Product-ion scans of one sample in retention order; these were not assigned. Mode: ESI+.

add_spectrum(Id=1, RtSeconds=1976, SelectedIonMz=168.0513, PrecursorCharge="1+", peakList=[(100.9473, 96), (103.9436, 57), (104.9553, 25), (127.8626, 8), (130.0692, 41), (161.1814, 9), (165.0743, 100)])

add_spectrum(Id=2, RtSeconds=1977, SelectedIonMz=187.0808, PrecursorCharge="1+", peakList=[(100.9535, 100), (102.9539, 24), (103.9602, 16), (104.9515, 16), (106.9627, 20), (110.9630, 15), (120.0093, 15), (124.9447, 23), (162.9165, 23), (179.9304, 13)])

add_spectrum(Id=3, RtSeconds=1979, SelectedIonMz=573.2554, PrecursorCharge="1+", peakList=[(271.1169, 7), (343.1376, 28), (344.1405, 4), (396.2659, 2), (406.3106, 2), (434.8124, 2), (485.1883, 4), (501.2335, 12), (502.2372, 4), (573.2543, 100)])

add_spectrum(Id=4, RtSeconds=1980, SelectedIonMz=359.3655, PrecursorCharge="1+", peakList=[(102.0913, 18), (104.1086, 4), (146.1176, 100), (147.1218, 14), (197.9360, 6), (200.9425, 3), (212.2359, 8), (268.8988, 3), (270.2802, 25), (271.2821, 6)])

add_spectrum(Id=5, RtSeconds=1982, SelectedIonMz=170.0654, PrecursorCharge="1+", peakList=[(100.9594, 21), (102.9570, 98), (105.0310, 100), (114.9852, 27), (137.8402, 8), (144.9286, 48), (147.0437, 7), (153.9571, 11), (156.9423, 9), (159.8835, 22)])

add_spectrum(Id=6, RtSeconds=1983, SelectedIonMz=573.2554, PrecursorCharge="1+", peakList=[(271.1157, 3), (325.1197, 3), (343.1374, 21), (344.1446, 6), (376.8795, 2), (422.7979, 2), (450.8005, 2), (501.2335, 15), (502.2390, 6), (573.2534, 100)])

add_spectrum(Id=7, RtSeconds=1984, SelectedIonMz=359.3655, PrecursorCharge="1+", peakList=[(100.0670, 6), (102.0936, 12), (146.1177, 100), (147.1190, 17), (178.9525, 6), (196.9344, 6), (197.8891, 5), (202.9413, 5), (212.2415, 10), (270.2797, 17)])

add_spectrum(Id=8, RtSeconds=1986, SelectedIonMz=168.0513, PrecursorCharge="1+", peakList=[(100.0408, 39), (130.8235, 45), (141.9410, 39), (144.9299, 97), (145.0210, 100), (146.8354, 39)])

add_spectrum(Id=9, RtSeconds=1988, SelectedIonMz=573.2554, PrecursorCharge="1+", peakList=[(100.0461, 2), (271.1163, 2), (325.1296, 2), (343.1396, 29), (344.1355, 6), (345.1370, 2), (438.8022, 2), (501.2387, 12), (502.2378, 8), (573.2537, 100)])

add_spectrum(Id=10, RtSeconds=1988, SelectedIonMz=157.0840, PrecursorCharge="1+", peakList=[(100.9548, 9), (108.9055, 22), (115.0473, 11), (116.0635, 100), (133.8967, 33), (139.9187, 8), (151.9106, 7)])

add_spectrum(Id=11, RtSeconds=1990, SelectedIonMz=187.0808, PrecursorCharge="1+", peakList=[(100.9561, 100), (101.1165, 6), (102.9566, 7), (130.9663, 7), (131.0701, 4), (160.9283, 21), (160.9726, 5), (162.9193, 16)])

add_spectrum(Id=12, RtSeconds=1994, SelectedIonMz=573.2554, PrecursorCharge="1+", peakList=[(183.0819, 1), (209.0732, 1), (265.0973, 1), (271.1206, 4), (325.1287, 1), (343.1360, 25), (344.1425, 5), (501.2307, 13), (502.2316, 4), (573.2553, 100)])

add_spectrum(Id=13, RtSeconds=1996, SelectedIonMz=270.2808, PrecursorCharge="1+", peakList=[(102.0905, 34), (108.9638, 100), (109.9608, 20), (110.9596, 37), (112.9703, 41), (120.9538, 39), (122.9550, 19), (126.9461, 20), (156.9620, 19), (212.2338, 37)])

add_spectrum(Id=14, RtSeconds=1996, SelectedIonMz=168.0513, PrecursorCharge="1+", peakList=[(103.0155, 47), (112.0947, 100), (113.0287, 46), (115.0712, 44), (118.0173, 15), (120.0532, 16), (124.9286, 68), (128.9767, 13)])

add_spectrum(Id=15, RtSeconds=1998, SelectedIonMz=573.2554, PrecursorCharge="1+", peakList=[(253.1069, 2), (271.1145, 3), (289.1247, 1), (343.1390, 27), (344.1465, 3), (413.1809, 1), (485.1989, 1), (501.2332, 12), (502.2374, 4), (573.2549, 100)])

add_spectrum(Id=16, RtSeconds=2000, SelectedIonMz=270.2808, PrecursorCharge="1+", peakList=[(101.9453, 26), (102.0892, 33), (108.9630, 100), (110.9594, 34), (120.9531, 29), (122.9233, 30), (130.9551, 21), (138.9691, 17), (212.2395, 23), (214.0329, 18)])

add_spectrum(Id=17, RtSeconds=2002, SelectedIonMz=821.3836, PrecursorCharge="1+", peakList=[(270.2747, 1), (343.1361, 1), (501.2379, 1), (573.2548, 1), (591.2709, 2), (592.2571, 1), (733.3334, 1), (749.3588, 1), (750.3547, 1), (821.3824, 100)])

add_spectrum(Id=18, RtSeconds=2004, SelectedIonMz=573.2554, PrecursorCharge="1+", peakList=[(253.1063, 2), (271.1153, 4), (325.1267, 1), (343.1382, 32), (344.1407, 4), (345.1430, 1), (485.2051, 2), (501.2325, 15), (502.2356, 3), (573.2546, 100)])

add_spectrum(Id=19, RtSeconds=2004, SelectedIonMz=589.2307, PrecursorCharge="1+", peakList=[(102.0925, 58), (173.0570, 32), (205.1579, 31), (270.2837, 100), (290.0964, 38), (325.1245, 34), (335.9102, 32), (343.1327, 37), (410.3364, 35), (519.2357, 91)])

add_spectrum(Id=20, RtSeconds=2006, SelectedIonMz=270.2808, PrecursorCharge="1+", peakList=[(100.0760, 27), (102.0899, 100), (108.9608, 71), (110.9651, 85), (122.9464, 28), (124.0566, 32), (125.0936, 30), (140.9153, 37), (212.2356, 59), (213.2453, 64)])

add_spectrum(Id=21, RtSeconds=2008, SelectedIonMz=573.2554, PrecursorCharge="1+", peakList=[(253.1074, 1), (271.1175, 4), (325.1294, 1), (343.1390, 28), (344.1395, 4), (485.1999, 2), (501.2329, 13), (502.2353, 3), (503.2408, 1), (573.2557, 100)])

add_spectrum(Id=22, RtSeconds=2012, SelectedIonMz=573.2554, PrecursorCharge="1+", peakList=[(253.1073, 2), (271.1165, 3), (325.1263, 2), (343.1385, 29), (344.1412, 4), (345.1442, 1), (485.2042, 2), (501.2329, 12), (502.2395, 4), (573.2556, 100)])

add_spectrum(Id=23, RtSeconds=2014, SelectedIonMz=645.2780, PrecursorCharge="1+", peakList=[(325.1263, 28), (326.1337, 6), (343.1376, 29), (344.1418, 5), (415.1611, 7), (501.2332, 8), (573.2574, 67), (574.2582, 24), (575.2552, 5), (645.2772, 100)])

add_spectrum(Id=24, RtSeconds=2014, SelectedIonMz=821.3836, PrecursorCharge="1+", peakList=[(146.1140, 1), (270.2813, 2), (343.1363, 2), (344.1403, 1), (519.2497, 1), (520.2424, 1), (591.2620, 3), (749.3582, 2), (750.3637, 1), (821.3819, 100)])

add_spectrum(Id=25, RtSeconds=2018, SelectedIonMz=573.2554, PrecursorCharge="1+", peakList=[(253.1050, 1), (271.1165, 5), (325.1263, 2), (343.1378, 29), (344.1426, 4), (345.1445, 1), (485.1973, 2), (501.2341, 12), (502.2366, 3), (573.2560, 100)])

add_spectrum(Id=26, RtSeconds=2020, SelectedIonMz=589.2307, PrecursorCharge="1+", peakList=[(104.0957, 34), (111.0973, 37), (157.1222, 33), (180.1828, 68), (188.0081, 38), (254.0489, 34), (270.2817, 58), (305.1342, 40), (461.2076, 38), (589.2386, 100)])

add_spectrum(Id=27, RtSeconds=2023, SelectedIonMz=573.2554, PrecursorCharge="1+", peakList=[(253.1054, 1), (271.1164, 4), (288.2916, 4), (325.1234, 2), (343.1381, 27), (344.1393, 5), (485.1983, 2), (501.2330, 14), (502.2375, 3), (573.2562, 100)])

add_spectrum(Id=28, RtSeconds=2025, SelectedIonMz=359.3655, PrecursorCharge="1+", peakList=[(100.0761, 2), (102.0915, 19), (103.0923, 2), (104.1086, 2), (146.1176, 100), (147.1218, 10), (212.2379, 10), (213.2411, 2), (270.2803, 20), (271.2844, 4)])

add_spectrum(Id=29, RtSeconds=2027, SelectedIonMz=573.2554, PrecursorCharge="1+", peakList=[(253.1027, 2), (271.1153, 6), (288.2906, 36), (289.2928, 5), (343.1371, 33), (344.1410, 6), (485.2004, 2), (501.2331, 13), (502.2365, 4), (573.2537, 100)])

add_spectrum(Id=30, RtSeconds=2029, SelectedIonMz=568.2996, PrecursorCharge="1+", peakList=[(100.0480, 100), (102.0953, 8), (141.0335, 8), (170.0676, 11), (215.1265, 21), (256.2632, 8), (282.2606, 46), (311.2955, 22), (325.1235, 13), (356.3065, 11)])

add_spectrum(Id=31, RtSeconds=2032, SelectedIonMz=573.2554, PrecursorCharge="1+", peakList=[(271.1160, 5), (272.1151, 1), (325.1265, 2), (343.1366, 34), (344.1378, 5), (345.1431, 1), (485.2032, 3), (501.2328, 14), (502.2359, 4), (573.2543, 100)])

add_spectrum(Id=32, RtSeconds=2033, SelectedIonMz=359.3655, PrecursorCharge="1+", peakList=[(102.0912, 22), (104.1089, 3), (146.1180, 100), (147.1210, 14), (148.1205, 1), (212.2388, 12), (213.2422, 3), (214.2524, 3), (270.2812, 23), (271.2838, 4)])

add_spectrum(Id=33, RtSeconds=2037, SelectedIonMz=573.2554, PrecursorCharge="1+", peakList=[(253.1066, 1), (271.1160, 5), (325.1285, 1), (343.1374, 29), (344.1413, 5), (485.2030, 1), (501.2334, 14), (502.2347, 3), (503.2531, 1), (573.2545, 100)])

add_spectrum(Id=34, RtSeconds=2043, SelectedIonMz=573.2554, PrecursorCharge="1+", peakList=[(253.1111, 2), (271.1122, 2), (272.1157, 2), (325.1253, 1), (343.1369, 34), (344.1428, 6), (485.2043, 2), (501.2342, 17), (502.2345, 2), (573.2547, 100)])

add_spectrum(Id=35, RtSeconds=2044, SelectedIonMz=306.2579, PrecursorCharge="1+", peakList=[(104.0574, 4), (120.0577, 100), (121.0616, 9), (122.0552, 34), (136.0543, 8), (138.0668, 37), (139.0680, 4), (140.0666, 15), (214.2587, 4), (229.0486, 4)])

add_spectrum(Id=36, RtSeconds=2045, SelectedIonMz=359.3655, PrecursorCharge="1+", peakList=[(102.0923, 27), (104.1068, 4), (109.0996, 3), (111.0315, 4), (120.1010, 4), (146.1176, 100), (147.1210, 10), (212.2366, 13), (213.2422, 5), (270.2818, 23)])

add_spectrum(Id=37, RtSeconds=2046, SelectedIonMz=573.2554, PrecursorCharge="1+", peakList=[(253.1028, 2), (271.1163, 3), (325.1281, 2), (343.1370, 29), (344.1448, 4), (345.1454, 2), (485.2026, 2), (501.2324, 13), (502.2313, 6), (573.2565, 100)])

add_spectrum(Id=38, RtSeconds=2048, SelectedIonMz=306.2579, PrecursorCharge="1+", peakList=[(120.0570, 100), (121.0568, 5), (122.0551, 40), (136.0528, 16), (138.0679, 53), (139.0719, 4), (140.0640, 23), (144.0494, 3), (167.0795, 4), (217.0469, 4)])

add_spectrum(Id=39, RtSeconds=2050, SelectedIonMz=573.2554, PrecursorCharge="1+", peakList=[(253.1060, 2), (271.1200, 3), (325.1278, 3), (343.1385, 29), (344.1414, 4), (485.1963, 2), (501.2334, 17), (502.2349, 3), (503.3133, 2), (573.2545, 100)])

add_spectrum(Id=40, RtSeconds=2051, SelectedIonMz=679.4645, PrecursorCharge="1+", peakList=[(325.1352, 1), (679.4644, 100)])

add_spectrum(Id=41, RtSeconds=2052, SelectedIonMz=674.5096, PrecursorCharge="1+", peakList=[(101.0929, 5), (115.0741, 11), (117.0921, 100), (118.0975, 6), (131.0837, 7), (174.9860, 5), (175.1361, 7), (194.0893, 9), (216.9996, 10), (279.1240, 6)])

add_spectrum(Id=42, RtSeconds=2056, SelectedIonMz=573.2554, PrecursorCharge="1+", peakList=[(253.1098, 2), (271.1150, 4), (272.1182, 2), (325.1240, 3), (343.1370, 31), (344.1397, 5), (485.1969, 1), (501.2325, 11), (502.2343, 2), (573.2545, 100)])

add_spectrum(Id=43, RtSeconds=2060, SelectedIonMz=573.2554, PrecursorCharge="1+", peakList=[(253.1068, 2), (271.1155, 4), (298.3115, 1), (325.1260, 2), (343.1381, 26), (344.1402, 5), (485.2060, 2), (501.2354, 12), (502.2356, 4), (573.2544, 100)])

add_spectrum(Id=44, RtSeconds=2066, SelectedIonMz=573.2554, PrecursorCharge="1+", peakList=[(184.0749, 2), (253.1026, 1), (271.1178, 4), (325.1231, 3), (343.1387, 38), (344.1410, 7), (485.2047, 1), (501.2352, 15), (502.2363, 5), (573.2551, 100)])

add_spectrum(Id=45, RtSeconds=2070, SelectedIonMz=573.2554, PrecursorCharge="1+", peakList=[(184.0726, 2), (253.1066, 1), (271.1188, 4), (325.1258, 2), (343.1382, 27), (344.1400, 5), (485.1971, 2), (501.2320, 13), (502.2389, 3), (573.2555, 100)])

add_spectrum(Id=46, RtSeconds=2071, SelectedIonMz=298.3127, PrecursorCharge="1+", peakList=[(102.0936, 13), (108.9623, 100), (109.9631, 20), (110.9616, 21), (138.9729, 21), (140.9698, 7), (142.9134, 7), (143.9125, 7), (240.2737, 18), (241.2754, 7)])

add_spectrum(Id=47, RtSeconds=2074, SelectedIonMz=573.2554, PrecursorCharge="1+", peakList=[(184.0683, 1), (253.1126, 2), (271.1151, 4), (325.1279, 3), (343.1381, 30), (344.1398, 3), (485.2045, 2), (501.2379, 13), (502.2335, 4), (573.2549, 100)])

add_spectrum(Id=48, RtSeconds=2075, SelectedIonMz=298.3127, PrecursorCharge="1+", peakList=[(102.0915, 8), (108.9630, 100), (109.9640, 13), (110.9620, 12), (126.9163, 6), (128.9178, 8), (138.9716, 13), (139.9751, 6), (142.9126, 9), (240.2696, 8)])

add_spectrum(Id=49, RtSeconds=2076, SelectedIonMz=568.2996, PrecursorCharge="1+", peakList=[(100.0481, 100), (101.0597, 14), (102.0928, 27), (123.0414, 13), (170.0672, 19), (182.9597, 22), (242.2734, 29), (270.2836, 10), (313.2000, 9), (325.1259, 19)])

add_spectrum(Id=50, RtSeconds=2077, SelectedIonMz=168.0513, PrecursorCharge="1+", peakList=[(102.0565, 18), (107.8844, 11), (111.0308, 100), (112.0324, 33), (119.9450, 10), (124.1349, 12), (143.9483, 10), (153.0719, 24), (156.9021, 20)])

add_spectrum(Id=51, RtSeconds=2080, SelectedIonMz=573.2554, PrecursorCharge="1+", peakList=[(216.9968, 1), (253.1035, 2), (271.1198, 5), (325.1268, 2), (343.1380, 30), (344.1392, 4), (485.2002, 2), (501.2353, 13), (502.2415, 3), (573.2551, 100)])

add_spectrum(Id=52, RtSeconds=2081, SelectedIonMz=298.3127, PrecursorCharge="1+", peakList=[(100.9215, 9), (108.9620, 100), (109.9631, 13), (110.9624, 17), (127.9236, 6), (138.9748, 13), (141.9145, 5), (142.9137, 10), (144.9077, 6), (240.2730, 12)])

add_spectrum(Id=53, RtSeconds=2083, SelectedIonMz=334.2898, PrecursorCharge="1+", peakList=[(102.0930, 12), (118.8698, 6), (120.0580, 100), (121.0631, 11), (122.0538, 55), (136.0530, 10), (138.0686, 72), (139.0700, 9), (140.0651, 33), (242.2874, 5)])

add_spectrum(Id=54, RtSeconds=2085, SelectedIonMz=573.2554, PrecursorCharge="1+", peakList=[(253.1057, 2), (271.1144, 4), (325.1290, 2), (343.1378, 30), (344.1405, 8), (485.1983, 2), (501.2346, 13), (502.2361, 3), (558.9014, 1), (573.2550, 100)])

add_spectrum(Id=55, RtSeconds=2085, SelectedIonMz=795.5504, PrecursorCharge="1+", peakList=[(298.3020, 1), (795.5478, 100)])

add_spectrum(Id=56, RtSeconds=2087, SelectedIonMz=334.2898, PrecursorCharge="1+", peakList=[(102.0893, 17), (114.9799, 17), (118.8730, 16), (120.0569, 100), (122.0546, 54), (132.8759, 9), (137.0974, 10), (138.0686, 59), (140.0639, 17), (144.9099, 14)])

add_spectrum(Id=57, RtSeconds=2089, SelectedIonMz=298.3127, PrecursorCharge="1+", peakList=[(100.9237, 6), (102.0914, 9), (108.9622, 100), (109.9628, 20), (110.9618, 17), (121.0364, 6), (138.9701, 13), (142.9105, 6), (143.9181, 6), (240.2712, 8)])

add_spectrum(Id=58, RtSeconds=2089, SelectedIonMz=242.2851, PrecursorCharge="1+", peakList=[(100.1131, 100), (101.1148, 12), (102.0928, 3), (108.9582, 5), (109.9593, 3), (110.9589, 6), (128.1465, 3), (130.1585, 2), (142.1601, 19), (229.1445, 2)])

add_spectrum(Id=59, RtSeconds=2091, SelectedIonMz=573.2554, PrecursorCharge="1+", peakList=[(216.9987, 1), (253.1038, 2), (271.1154, 4), (325.1224, 2), (343.1384, 26), (344.1454, 5), (485.2048, 2), (501.2333, 13), (502.2349, 4), (573.2545, 100)])

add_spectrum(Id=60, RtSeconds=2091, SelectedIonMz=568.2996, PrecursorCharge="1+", peakList=[(100.0471, 100), (101.0547, 22), (129.1152, 11), (161.0914, 13), (195.0586, 13), (242.2535, 19), (249.0643, 11), (270.2794, 13), (309.1810, 11), (325.1235, 28)])

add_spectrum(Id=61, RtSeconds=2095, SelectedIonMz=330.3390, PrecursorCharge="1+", peakList=[(102.0928, 100), (103.0552, 17), (106.0859, 63), (108.9630, 25), (112.9766, 18), (116.8763, 33), (126.9227, 24), (130.8731, 22), (142.9124, 30), (158.8672, 21)])

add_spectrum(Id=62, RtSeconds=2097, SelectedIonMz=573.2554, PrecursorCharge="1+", peakList=[(253.1029, 2), (255.1142, 1), (271.1154, 4), (325.1234, 2), (343.1372, 31), (344.1419, 5), (485.2016, 2), (501.2345, 11), (502.2372, 5), (573.2552, 100)])

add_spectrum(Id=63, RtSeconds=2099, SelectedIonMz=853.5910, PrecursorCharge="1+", peakList=[(123.0425, 1), (853.5894, 100)])

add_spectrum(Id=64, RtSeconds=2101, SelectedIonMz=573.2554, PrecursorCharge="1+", peakList=[(217.0002, 3), (253.1081, 2), (271.1173, 4), (325.1273, 3), (343.1383, 30), (344.1441, 6), (485.1996, 2), (501.2337, 14), (502.2313, 4), (573.2556, 100)])

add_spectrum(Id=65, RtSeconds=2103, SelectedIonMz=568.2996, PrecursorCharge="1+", peakList=[(100.0480, 100), (101.0490, 8), (102.0698, 6), (162.9895, 8), (175.0919, 5), (225.9981, 6), (242.2493, 13), (270.2763, 11), (325.1227, 9), (366.8652, 8)])

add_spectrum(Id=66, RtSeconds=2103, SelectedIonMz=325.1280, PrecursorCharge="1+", peakList=[(102.0904, 49), (110.9744, 52), (111.0284, 100), (127.8743, 51), (129.0172, 86), (139.9099, 71), (159.0762, 57), (171.8730, 62), (174.9678, 54), (210.8998, 76)])

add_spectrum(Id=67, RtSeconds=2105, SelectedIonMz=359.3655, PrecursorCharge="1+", peakList=[(102.0903, 15), (104.1080, 3), (105.0326, 7), (109.9605, 2), (121.1028, 3), (146.1175, 100), (147.1203, 9), (212.2407, 7), (270.2806, 25), (271.2827, 6)])

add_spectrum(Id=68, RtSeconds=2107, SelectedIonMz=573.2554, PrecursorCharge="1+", peakList=[(253.1063, 1), (271.1189, 6), (325.1269, 2), (343.1371, 28), (344.1430, 5), (345.1383, 1), (485.1964, 2), (501.2334, 13), (502.2380, 4), (573.2546, 100)])

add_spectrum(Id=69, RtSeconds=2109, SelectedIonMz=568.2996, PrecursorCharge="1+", peakList=[(100.0476, 100), (101.0499, 12), (122.1053, 7), (143.0734, 8), (215.1343, 9), (242.2501, 7), (255.9986, 9), (272.1233, 9), (325.1231, 8), (568.3059, 7)])

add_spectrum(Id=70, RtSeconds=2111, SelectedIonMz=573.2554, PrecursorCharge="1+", peakList=[(253.1042, 1), (271.1161, 4), (325.1307, 3), (343.1391, 29), (344.1447, 5), (457.2019, 1), (485.1938, 1), (501.2307, 16), (502.2397, 3), (573.2560, 100)])

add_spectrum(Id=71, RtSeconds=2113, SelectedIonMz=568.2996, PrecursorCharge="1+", peakList=[(100.0474, 100), (101.0528, 9), (113.0618, 11), (129.0662, 14), (204.0572, 8), (209.0740, 13), (215.1428, 11), (292.0395, 8), (325.1287, 19), (438.2384, 9)])

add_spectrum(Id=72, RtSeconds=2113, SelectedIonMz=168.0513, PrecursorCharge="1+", peakList=[(111.8513, 11), (112.0324, 100), (117.0736, 33), (127.0222, 82), (130.1040, 9), (134.8332, 9), (160.9240, 40)])

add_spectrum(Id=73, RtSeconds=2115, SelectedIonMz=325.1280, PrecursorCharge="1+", peakList=[(127.8742, 100), (139.0783, 63), (139.9169, 61), (140.9099, 74), (151.0170, 70), (152.8314, 64), (155.9730, 69), (170.8635, 89), (171.8659, 65), (191.8939, 72)])

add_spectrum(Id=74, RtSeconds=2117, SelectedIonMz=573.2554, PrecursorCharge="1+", peakList=[(253.1044, 2), (271.1190, 3), (325.1250, 2), (343.1373, 29), (344.1421, 6), (345.1407, 1), (485.1988, 2), (501.2321, 13), (502.2357, 4), (573.2543, 100)])

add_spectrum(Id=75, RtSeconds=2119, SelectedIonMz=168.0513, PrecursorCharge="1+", peakList=[(100.9477, 51), (111.9887, 10), (112.0592, 11), (124.9578, 100), (124.9879, 22), (140.1096, 19), (153.1921, 12)])

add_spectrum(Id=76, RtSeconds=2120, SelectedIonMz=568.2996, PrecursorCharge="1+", peakList=[(100.0474, 100), (101.0545, 8), (102.0932, 10), (209.0822, 9), (211.1153, 8), (255.8708, 6), (263.1198, 7), (271.1086, 8), (297.8536, 7), (325.1302, 13)])

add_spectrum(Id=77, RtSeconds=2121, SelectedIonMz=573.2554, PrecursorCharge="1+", peakList=[(217.0024, 2), (253.1072, 1), (271.1182, 6), (325.1304, 2), (343.1377, 31), (344.1413, 6), (485.2096, 2), (501.2354, 14), (502.2377, 4), (573.2554, 100)])

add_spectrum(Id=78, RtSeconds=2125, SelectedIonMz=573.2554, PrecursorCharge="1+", peakList=[(253.1053, 3), (271.1146, 4), (325.1288, 3), (343.1384, 33), (344.1433, 5), (413.1793, 1), (485.2022, 1), (501.2322, 15), (502.2413, 4), (573.2548, 100)])

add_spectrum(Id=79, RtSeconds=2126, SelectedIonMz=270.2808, peakList=[(102.0896, 30), (105.0686, 17), (108.9622, 100), (109.9631, 31), (110.9599, 23), (129.0709, 48), (140.9130, 25), (142.0763, 21), (197.1328, 80), (225.1289, 54)])

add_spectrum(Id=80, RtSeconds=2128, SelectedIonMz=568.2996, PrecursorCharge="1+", peakList=[(100.0468, 100), (101.0500, 18), (119.0856, 10), (182.9570, 7), (215.1299, 7), (216.9939, 9), (270.2747, 11), (283.2675, 9), (325.1272, 13), (419.0578, 6)])

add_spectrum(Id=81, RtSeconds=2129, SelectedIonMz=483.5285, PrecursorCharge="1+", peakList=[(102.0921, 15), (212.2379, 4), (223.1545, 1), (228.2678, 2), (270.2811, 100), (271.2831, 20), (272.2854, 3)])

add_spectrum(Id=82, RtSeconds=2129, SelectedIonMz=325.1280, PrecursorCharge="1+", peakList=[(100.9615, 42), (102.0919, 53), (108.9576, 56), (109.0480, 39), (110.0133, 36), (110.9582, 40), (127.8704, 36), (135.0347, 64), (139.9139, 53), (170.8648, 100)])

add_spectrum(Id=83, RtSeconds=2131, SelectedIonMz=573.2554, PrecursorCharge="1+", peakList=[(253.1021, 2), (271.1174, 3), (325.1302, 2), (343.1386, 27), (344.1440, 4), (485.2056, 2), (501.2352, 14), (502.2358, 4), (503.2472, 1), (573.2551, 100)])

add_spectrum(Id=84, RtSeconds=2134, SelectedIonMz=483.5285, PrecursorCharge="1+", peakList=[(100.0747, 1), (102.0917, 14), (103.0949, 1), (212.2403, 3), (214.2538, 1), (270.2801, 100), (271.2840, 22), (272.2869, 2)])

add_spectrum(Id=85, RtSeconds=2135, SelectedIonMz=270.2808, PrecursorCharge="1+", peakList=[(102.0920, 97), (108.9635, 100), (109.9611, 16), (110.9575, 43), (111.9359, 14), (112.9687, 20), (114.1256, 14), (140.9159, 19), (197.1327, 27), (226.1365, 16)])

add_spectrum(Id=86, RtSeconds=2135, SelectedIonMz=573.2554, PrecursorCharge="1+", peakList=[(215.1252, 2), (253.1056, 2), (271.1172, 5), (325.1268, 2), (343.1377, 34), (344.1407, 5), (485.1985, 2), (501.2324, 16), (502.2317, 4), (573.2559, 100)])

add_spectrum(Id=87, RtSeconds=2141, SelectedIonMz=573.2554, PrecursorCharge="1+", peakList=[(253.1074, 2), (271.1150, 3), (284.2656, 1), (325.1257, 3), (343.1362, 34), (344.1404, 6), (485.2029, 2), (501.2319, 15), (502.2379, 4), (573.2549, 100)])

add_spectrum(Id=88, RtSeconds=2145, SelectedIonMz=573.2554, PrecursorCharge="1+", peakList=[(102.0919, 2), (253.1043, 1), (271.1152, 3), (325.1271, 2), (343.1367, 32), (344.1418, 6), (485.1971, 2), (501.2337, 13), (502.2377, 5), (573.2559, 100)])

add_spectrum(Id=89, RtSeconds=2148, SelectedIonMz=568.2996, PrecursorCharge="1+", peakList=[(100.0476, 100), (102.0923, 6), (121.0626, 6), (161.0506, 6), (270.2781, 12), (311.2882, 11), (325.1271, 13), (377.1154, 7), (439.1798, 7), (451.1305, 6)])

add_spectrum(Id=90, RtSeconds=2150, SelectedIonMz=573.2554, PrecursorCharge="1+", peakList=[(253.1085, 1), (270.2817, 1), (271.1176, 3), (325.1277, 2), (343.1384, 26), (344.1408, 5), (485.2041, 2), (501.2332, 13), (502.2367, 4), (573.2550, 100)])

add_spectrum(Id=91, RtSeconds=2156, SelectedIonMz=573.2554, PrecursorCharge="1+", peakList=[(253.1061, 3), (271.1157, 3), (325.1267, 2), (343.1394, 28), (344.1417, 5), (485.1990, 2), (501.2333, 14), (502.2359, 2), (503.2315, 1), (573.2546, 100)])

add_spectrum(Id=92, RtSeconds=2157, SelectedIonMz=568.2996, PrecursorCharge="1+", peakList=[(100.0489, 100), (102.0921, 24), (173.1349, 6), (195.1158, 9), (197.0657, 6), (227.2066, 7), (270.2806, 20), (289.0861, 7), (325.1320, 10), (343.1515, 6)])

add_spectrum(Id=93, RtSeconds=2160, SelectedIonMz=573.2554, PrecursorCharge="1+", peakList=[(253.1063, 1), (271.1174, 3), (325.1270, 3), (343.1373, 30), (344.1427, 5), (413.1800, 1), (485.1953, 2), (501.2320, 15), (502.2376, 4), (573.2551, 100)])

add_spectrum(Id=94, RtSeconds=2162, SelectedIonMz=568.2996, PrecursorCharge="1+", peakList=[(100.0484, 100), (101.0570, 22), (102.0897, 20), (103.0346, 12), (151.1401, 13), (160.9775, 16), (197.0982, 15), (216.9955, 14), (270.2787, 35), (311.2875, 15)])

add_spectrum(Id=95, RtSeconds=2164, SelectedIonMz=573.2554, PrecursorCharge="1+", peakList=[(253.1067, 1), (271.1163, 4), (325.1259, 3), (343.1377, 35), (344.1407, 5), (345.1446, 1), (485.2114, 1), (501.2312, 16), (502.2346, 4), (573.2554, 100)])

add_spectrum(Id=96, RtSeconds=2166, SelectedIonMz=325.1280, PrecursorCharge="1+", peakList=[(105.0715, 50), (109.1015, 49), (111.0267, 47), (125.0205, 59), (131.0832, 100), (137.1273, 55), (139.9127, 63), (140.9086, 84), (156.8696, 55), (171.8631, 94)])

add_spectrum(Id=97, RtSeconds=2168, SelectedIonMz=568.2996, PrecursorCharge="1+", peakList=[(100.0469, 100), (101.0490, 22), (102.0917, 22), (143.0677, 10), (223.9387, 10), (269.1847, 8), (270.2792, 8), (280.2166, 9), (283.2661, 13), (325.1196, 11)])

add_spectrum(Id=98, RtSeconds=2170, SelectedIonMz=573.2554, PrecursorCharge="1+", peakList=[(253.1073, 2), (271.1170, 4), (325.1270, 3), (343.1380, 29), (344.1443, 5), (457.2114, 1), (485.2071, 1), (501.2347, 13), (502.2359, 4), (573.2538, 100)])

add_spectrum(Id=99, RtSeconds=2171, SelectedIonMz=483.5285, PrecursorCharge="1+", peakList=[(100.0758, 2), (102.0920, 11), (103.0951, 1), (212.2395, 3), (214.2556, 1), (228.2706, 2), (270.2810, 100), (271.2841, 21), (272.2867, 2)])

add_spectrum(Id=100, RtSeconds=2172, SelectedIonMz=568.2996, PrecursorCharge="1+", peakList=[(100.0472, 100), (101.0565, 10), (102.0912, 27), (103.0937, 6), (215.1262, 7), (270.2767, 8), (286.0036, 7), (311.2879, 8), (325.1264, 18), (396.9360, 7)])

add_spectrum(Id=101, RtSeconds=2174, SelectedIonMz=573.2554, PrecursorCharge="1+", peakList=[(102.0910, 2), (253.1080, 3), (270.2822, 2), (271.1149, 4), (325.1255, 3), (343.1382, 30), (344.1427, 5), (501.2317, 14), (502.2353, 2), (573.2552, 100)])

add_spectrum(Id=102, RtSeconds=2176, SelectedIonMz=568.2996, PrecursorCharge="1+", peakList=[(100.0481, 100), (101.0436, 7), (102.0914, 29), (123.0816, 8), (242.2544, 9), (270.2835, 7), (271.2815, 8), (279.2148, 6), (310.1640, 10), (325.1221, 8)])

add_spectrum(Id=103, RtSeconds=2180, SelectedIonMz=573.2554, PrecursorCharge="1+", peakList=[(216.9996, 1), (253.1040, 2), (271.1163, 3), (325.1257, 2), (343.1373, 30), (344.1461, 4), (485.2000, 2), (501.2351, 14), (502.2396, 4), (573.2545, 100)])

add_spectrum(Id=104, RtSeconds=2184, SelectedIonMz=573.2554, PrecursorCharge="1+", peakList=[(253.1051, 1), (270.2802, 1), (271.1149, 5), (325.1263, 3), (343.1384, 28), (344.1419, 6), (485.2016, 2), (501.2372, 13), (502.2357, 5), (573.2560, 100)])

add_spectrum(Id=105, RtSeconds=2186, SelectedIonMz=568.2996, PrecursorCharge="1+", peakList=[(100.0480, 100), (101.0548, 12), (102.0936, 14), (111.0800, 6), (173.1348, 7), (207.1126, 7), (212.2340, 11), (242.2544, 11), (270.2809, 12), (325.1292, 8)])

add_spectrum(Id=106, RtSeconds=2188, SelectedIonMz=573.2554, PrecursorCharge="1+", peakList=[(102.0941, 1), (253.1067, 2), (271.1143, 5), (325.1267, 2), (343.1381, 25), (344.1422, 3), (485.2037, 2), (501.2340, 13), (502.2391, 3), (573.2540, 100)])

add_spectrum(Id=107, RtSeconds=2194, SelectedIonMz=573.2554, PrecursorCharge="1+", peakList=[(270.2811, 2), (271.1181, 6), (272.1199, 1), (325.1246, 4), (343.1371, 27), (344.1391, 5), (457.2030, 2), (501.2330, 12), (502.2351, 3), (573.2549, 100)])

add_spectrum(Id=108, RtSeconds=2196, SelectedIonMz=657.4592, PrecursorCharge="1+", peakList=[(270.2834, 1), (271.2799, 1), (288.9331, 1), (375.2025, 1), (376.2033, 1), (573.2418, 1), (657.4587, 100)])

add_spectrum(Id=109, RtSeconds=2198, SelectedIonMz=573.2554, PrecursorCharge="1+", peakList=[(271.1175, 5), (325.1296, 2), (343.1381, 30), (344.1434, 5), (413.1804, 2), (457.2052, 1), (485.2007, 2), (501.2308, 14), (502.2351, 4), (573.2554, 100)])

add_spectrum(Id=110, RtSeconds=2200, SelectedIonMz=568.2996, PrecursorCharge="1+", peakList=[(100.0473, 100), (102.0910, 15), (123.0019, 7), (242.2473, 20), (252.0123, 6), (270.2812, 21), (325.1229, 7), (465.1615, 6), (472.3615, 6), (511.3347, 9)])

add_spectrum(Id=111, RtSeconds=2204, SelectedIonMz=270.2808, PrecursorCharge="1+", peakList=[(100.0737, 19), (102.0943, 100), (108.9616, 69), (109.9633, 33), (110.9612, 26), (111.9000, 17), (112.9656, 19), (113.9754, 13), (125.0318, 13), (215.2608, 12)])

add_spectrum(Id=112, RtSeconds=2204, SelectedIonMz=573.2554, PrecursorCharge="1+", peakList=[(253.1051, 4), (270.2790, 2), (271.1154, 6), (325.1277, 3), (343.1389, 30), (344.1433, 5), (485.2075, 2), (501.2314, 14), (502.2333, 2), (573.2559, 100)])

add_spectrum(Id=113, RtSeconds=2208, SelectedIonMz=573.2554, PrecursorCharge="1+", peakList=[(102.0896, 2), (253.1029, 2), (271.1180, 5), (325.1241, 3), (343.1386, 31), (344.1409, 6), (485.1969, 2), (501.2328, 13), (502.2368, 3), (573.2554, 100)])

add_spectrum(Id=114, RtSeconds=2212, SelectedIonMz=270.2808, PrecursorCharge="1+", peakList=[(100.0746, 15), (101.0826, 10), (102.0904, 100), (108.9637, 39), (110.0462, 11), (110.9606, 33), (111.0096, 9), (137.0084, 7), (139.9161, 9), (140.9131, 8)])

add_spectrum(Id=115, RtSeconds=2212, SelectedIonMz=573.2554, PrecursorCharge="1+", peakList=[(253.1070, 2), (271.1189, 4), (325.1291, 3), (343.1381, 29), (344.1421, 6), (455.3286, 2), (485.2023, 2), (501.2339, 14), (502.2401, 5), (573.2555, 100)])

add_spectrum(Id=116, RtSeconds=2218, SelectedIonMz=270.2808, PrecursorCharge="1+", peakList=[(100.0781, 22), (102.0929, 100), (103.0960, 12), (108.9636, 65), (109.9614, 33), (110.9592, 22), (112.9777, 11), (115.1305, 13), (140.9139, 25), (214.2552, 11)])

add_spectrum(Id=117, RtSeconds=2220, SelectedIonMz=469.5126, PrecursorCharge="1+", peakList=[(102.0909, 12), (207.0568, 1), (212.2382, 47), (213.2390, 9), (256.2653, 100), (257.2687, 22), (258.2758, 2), (305.2385, 1)])

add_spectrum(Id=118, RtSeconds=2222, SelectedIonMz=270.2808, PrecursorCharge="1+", peakList=[(100.0766, 16), (102.0929, 100), (103.0942, 15), (108.9624, 71), (109.9637, 17), (113.9176, 8), (128.0581, 8), (139.9182, 11), (140.9104, 16), (141.9166, 12)])

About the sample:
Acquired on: 6530 QTOF/MS
Run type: blank
Project: sildenafil citrate in vitro metabolism data at human, rat, mouse, monkey, dog microsome
